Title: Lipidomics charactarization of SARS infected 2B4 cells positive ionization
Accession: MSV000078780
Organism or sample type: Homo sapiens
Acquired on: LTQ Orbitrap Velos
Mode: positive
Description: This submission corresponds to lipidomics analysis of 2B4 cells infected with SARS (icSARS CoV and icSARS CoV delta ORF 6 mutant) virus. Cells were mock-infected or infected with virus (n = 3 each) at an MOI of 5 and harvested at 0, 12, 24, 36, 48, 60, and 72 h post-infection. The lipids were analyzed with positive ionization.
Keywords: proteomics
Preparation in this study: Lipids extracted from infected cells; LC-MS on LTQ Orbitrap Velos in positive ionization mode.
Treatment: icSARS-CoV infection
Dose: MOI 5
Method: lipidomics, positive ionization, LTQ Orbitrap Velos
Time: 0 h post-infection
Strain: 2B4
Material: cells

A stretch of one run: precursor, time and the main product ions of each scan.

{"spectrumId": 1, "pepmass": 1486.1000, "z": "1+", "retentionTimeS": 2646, "peakList": [[704.6775, 278], [706.7173, 618], [718.5811, 999], [720.6562, 160], [726.7129, 136], [732.5993, 159], [744.6993, 363], [756.7935, 146], [759.6005, 146], [766.8694, 156], [768.6937, 773], [781.7393, 110], [784.7722, 133], [794.7505, 179], [911.6447, 136], [936.0077, 182], [963.9124, 306], [965.8586, 250]]}

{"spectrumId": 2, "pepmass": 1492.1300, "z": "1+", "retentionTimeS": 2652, "peakList": [[706.6391, 103], [730.6177, 23], [731.7799, 66], [732.6204, 999], [733.6100, 23], [734.6880, 81], [746.6275, 140], [758.6056, 78], [760.6038, 984], [761.6456, 53], [762.6400, 31], [774.6210, 170], [786.6190, 137], [800.7263, 22], [915.6786, 47], [943.6754, 81], [944.6746, 24], [1433.1058, 77]]}

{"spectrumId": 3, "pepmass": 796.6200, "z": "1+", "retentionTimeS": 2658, "peakList": [[184.0353, 999], [184.9838, 127], [186.0285, 24], [653.6564, 31], [654.6307, 40], [655.6242, 310], [737.6575, 28]]}

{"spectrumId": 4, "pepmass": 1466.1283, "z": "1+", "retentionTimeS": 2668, "peakList": [[704.6005, 21], [705.6295, 77], [706.5870, 999], [707.7134, 26], [720.5480, 103], [732.5809, 225], [734.6479, 149], [746.6517, 36], [748.7306, 22], [760.6115, 850], [761.6163, 128], [762.6395, 41], [774.6656, 107], [889.6273, 41], [917.7164, 21], [943.7861, 127], [944.7402, 90], [1407.1786, 48]]}

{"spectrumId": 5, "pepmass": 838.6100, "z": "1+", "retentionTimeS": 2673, "peakList": [[184.0178, 999], [185.0231, 227], [186.0304, 45], [653.5825, 356]]}

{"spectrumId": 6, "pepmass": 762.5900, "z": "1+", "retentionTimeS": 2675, "peakList": [[184.0247, 999], [185.0345, 290], [186.0180, 134], [378.2753, 185], [385.2405, 68], [744.5839, 24]]}

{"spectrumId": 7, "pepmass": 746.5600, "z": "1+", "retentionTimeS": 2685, "peakList": [[184.0159, 821], [184.9505, 43], [577.5336, 28], [603.5541, 89], [604.5718, 125], [605.5428, 999], [606.1580, 43], [703.4741, 176]]}

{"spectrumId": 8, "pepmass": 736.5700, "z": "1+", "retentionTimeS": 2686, "peakList": [[184.0051, 999], [185.0107, 316], [186.0074, 131], [378.2916, 53]]}

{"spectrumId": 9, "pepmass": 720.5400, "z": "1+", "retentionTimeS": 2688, "peakList": [[184.0104, 227], [184.9820, 27], [577.5499, 91], [578.5690, 134], [579.5286, 999], [580.1537, 39]]}

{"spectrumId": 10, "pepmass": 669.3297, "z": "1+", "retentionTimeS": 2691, "peakList": [[277.2420, 85], [295.2650, 803], [339.9871, 256], [652.2426, 999]]}

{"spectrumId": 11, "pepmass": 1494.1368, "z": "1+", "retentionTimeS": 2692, "peakList": [[732.5685, 58], [733.6269, 104], [734.5887, 868], [735.3810, 23], [748.5767, 141], [760.5926, 999], [761.5875, 120], [762.6621, 60], [774.6246, 147], [917.7334, 47], [943.6741, 58], [1435.1571, 63]]}

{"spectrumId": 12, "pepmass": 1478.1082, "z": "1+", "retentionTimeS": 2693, "peakList": [[692.6163, 66], [717.6519, 31], [718.6157, 999], [719.6072, 21], [732.5836, 135], [734.5761, 67], [744.6163, 111], [746.7485, 38], [748.7347, 28], [758.6971, 35], [760.6147, 690], [761.6257, 76], [762.7574, 50], [774.6497, 145], [786.7406, 68], [901.7627, 22], [943.8293, 90], [1419.2375, 70]]}

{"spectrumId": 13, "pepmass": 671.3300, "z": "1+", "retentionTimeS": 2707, "peakList": [[295.2666, 425], [296.2661, 143], [297.3379, 190], [340.0299, 69], [341.1179, 46], [342.0210, 136], [652.6179, 26], [654.2504, 999]]}

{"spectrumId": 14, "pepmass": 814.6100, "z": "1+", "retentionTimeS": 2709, "peakList": [[184.0223, 999], [185.0332, 242], [186.0248, 101], [627.5760, 29], [628.6140, 38], [629.5937, 807], [673.5563, 415], [674.5686, 89], [691.5710, 35], [755.5494, 125], [771.5083, 478], [772.5162, 110]]}

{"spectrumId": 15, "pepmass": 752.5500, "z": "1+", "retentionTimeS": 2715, "peakList": [[359.2402, 42], [360.2409, 71], [361.2429, 64], [363.2632, 132], [364.2562, 151], [365.2463, 191], [366.2609, 94], [387.2693, 44], [388.2715, 87], [389.2947, 61], [390.2631, 469], [391.2703, 93], [392.2754, 221], [393.2758, 265], [394.2844, 153], [611.5385, 999], [612.1793, 43], [734.5718, 223]]}

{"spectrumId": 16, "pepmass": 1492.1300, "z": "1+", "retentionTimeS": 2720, "peakList": [[705.5698, 27], [706.5787, 170], [720.5567, 27], [731.6823, 32], [732.5907, 956], [734.6753, 67], [746.5901, 132], [748.6958, 23], [758.6632, 92], [760.6030, 999], [761.6498, 26], [774.7079, 183], [786.6011, 212], [800.6796, 32], [915.6423, 42], [943.7272, 77], [969.7554, 37], [1433.0751, 68]]}

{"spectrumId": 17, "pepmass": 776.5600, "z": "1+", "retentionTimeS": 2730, "peakList": [[184.0296, 244], [185.0403, 58], [359.2346, 31], [364.2579, 155], [387.2881, 349], [390.2737, 999], [391.1804, 34], [392.2843, 34], [413.2908, 77], [416.2823, 54], [418.3086, 160], [577.6242, 28], [591.5729, 58], [635.5851, 93], [758.5856, 205]]}

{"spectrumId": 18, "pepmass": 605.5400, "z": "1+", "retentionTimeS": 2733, "peakList": [[135.0539, 63], [137.0899, 47], [149.1029, 63], [151.1622, 69], [165.0854, 65], [247.2590, 170], [248.2098, 92], [249.2074, 85], [265.2255, 999], [266.2095, 438], [267.2364, 399], [321.2549, 185], [322.2441, 116], [323.2485, 69], [341.2805, 70], [531.5410, 263], [549.4854, 200], [587.3913, 46]]}

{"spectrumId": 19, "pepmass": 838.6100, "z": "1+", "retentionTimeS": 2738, "peakList": [[184.0035, 740], [184.9885, 157], [186.0053, 41], [261.9792, 26], [652.6069, 30], [653.5722, 999], [654.1833, 31]]}

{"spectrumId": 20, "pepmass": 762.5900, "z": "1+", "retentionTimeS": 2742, "peakList": [[184.0204, 999], [185.0077, 268], [186.0324, 115], [378.2761, 47]]}

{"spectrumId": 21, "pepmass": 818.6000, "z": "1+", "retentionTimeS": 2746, "peakList": [[184.0129, 999], [184.7870, 30], [508.3760, 26], [550.3644, 108], [552.4097, 20], [633.6188, 219], [677.5828, 278], [758.5619, 56], [759.5562, 130], [800.8024, 24], [801.5256, 31]]}

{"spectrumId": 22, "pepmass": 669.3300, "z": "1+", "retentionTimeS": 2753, "peakList": [[277.2460, 79], [295.2772, 851], [340.0124, 269], [613.4762, 197], [650.8255, 43], [652.2507, 999]]}

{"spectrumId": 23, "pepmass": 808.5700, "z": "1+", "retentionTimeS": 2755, "peakList": [[183.9887, 999], [184.9768, 32], [625.5339, 187], [652.5125, 23], [653.5635, 70], [748.5756, 20], [749.5266, 989]]}

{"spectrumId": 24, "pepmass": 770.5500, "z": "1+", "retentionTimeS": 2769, "peakList": [[184.0500, 105], [627.5872, 80], [628.6388, 135], [629.5637, 999], [630.3085, 36]]}

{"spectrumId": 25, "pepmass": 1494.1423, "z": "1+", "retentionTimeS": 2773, "peakList": [[732.5773, 31], [733.6356, 78], [734.6021, 811], [735.5988, 787], [747.5288, 23], [748.6317, 103], [749.6097, 129], [760.6126, 855], [761.6353, 999], [762.6039, 109], [763.6853, 32], [774.6119, 130], [775.6760, 141], [917.6736, 52], [918.7306, 59], [943.5762, 43], [944.7943, 94], [1436.1432, 81]]}

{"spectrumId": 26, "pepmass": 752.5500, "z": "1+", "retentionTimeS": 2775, "peakList": [[360.2569, 34], [361.2534, 35], [363.2839, 300], [364.2523, 213], [365.2475, 100], [366.2523, 54], [387.2775, 24], [388.2901, 52], [389.3204, 99], [390.2751, 999], [391.2498, 73], [392.2753, 124], [393.2895, 125], [394.2867, 79], [611.5562, 781], [734.5641, 240]]}

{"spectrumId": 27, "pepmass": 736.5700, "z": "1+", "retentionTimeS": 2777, "peakList": [[184.0031, 999], [185.0091, 321], [186.0048, 129], [359.2302, 21], [376.2568, 30], [378.2509, 67], [718.5288, 37]]}

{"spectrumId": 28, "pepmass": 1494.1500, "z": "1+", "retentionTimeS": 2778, "peakList": [[732.5831, 55], [733.6410, 136], [734.6005, 895], [747.6375, 32], [748.6166, 111], [760.6165, 999], [761.5925, 138], [762.6168, 72], [774.5964, 160], [775.7085, 43], [787.7794, 26], [788.7313, 21], [917.6797, 72], [943.7830, 49], [944.7002, 35], [1435.1279, 87]]}

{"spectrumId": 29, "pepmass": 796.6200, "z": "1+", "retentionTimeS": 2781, "peakList": [[184.0166, 625], [184.9329, 38], [613.6156, 21], [653.5719, 72], [654.5695, 130], [655.5694, 999], [656.2816, 32], [737.5088, 106]]}

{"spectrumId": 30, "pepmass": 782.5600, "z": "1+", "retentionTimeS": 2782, "peakList": [[183.9793, 751], [599.5105, 179], [627.5446, 151], [641.5569, 49], [722.6816, 24], [723.4998, 999], [724.2033, 40]]}
